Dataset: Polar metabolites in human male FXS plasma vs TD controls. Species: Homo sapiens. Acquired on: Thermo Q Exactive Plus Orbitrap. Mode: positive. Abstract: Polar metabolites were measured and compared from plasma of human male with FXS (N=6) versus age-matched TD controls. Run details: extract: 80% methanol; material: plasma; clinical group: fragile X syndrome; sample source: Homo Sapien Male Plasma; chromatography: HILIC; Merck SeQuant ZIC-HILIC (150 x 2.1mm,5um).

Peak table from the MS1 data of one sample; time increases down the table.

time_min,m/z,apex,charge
9.07,863.545,1.8e5,-
9.07,277.062,9.6e4,-
9.07,118.090,8.2e4,-
9.07,703.574,6.1e4,-
9.07,213.094,5.7e4,-
9.09,212.043,1.9e5,-
9.09,966.774,1.8e5,-
9.09,908.940,1.4e5,-
9.09,205.118,1.1e5,-
9.09,219.043,9.8e4,-
9.09,124.076,8.3e4,-
9.09,133.076,7.3e4,-
9.09,119.085,7.1e4,-
9.09,230.140,6.9e4,-
9.09,154.086,6.9e4,-
9.12,915.522,1.3e5,-
9.12,151.086,1.1e5,-
9.12,354.030,9.0e4,-
9.12,122.071,7.7e4,-
9.14,176.066,4.0e5,-
9.14,127.123,3.2e5,-
9.14,902.411,1.4e5,-
9.14,683.064,1.4e5,-
9.14,305.145,9.3e4,-
9.17,915.733,2.0e5,-
9.17,222.116,1.3e5,-
9.17,191.066,1.1e5,-
9.17,375.008,7.2e4,-
9.17,214.099,7.2e4,-
9.19,284.197,1.5e5,-
9.19,428.275,1.5e5,-
9.19,120.102,9.8e4,-
9.19,199.108,7.6e4,-
9.19,182.092,5.4e4,-
9.21,168.069,4.5e5,-
9.21,863.495,1.5e5,-
9.21,124.041,1.2e5,-
9.21,863.744,1.1e5,-
9.21,139.106,1.0e5,-
9.21,339.264,6.0e4,-
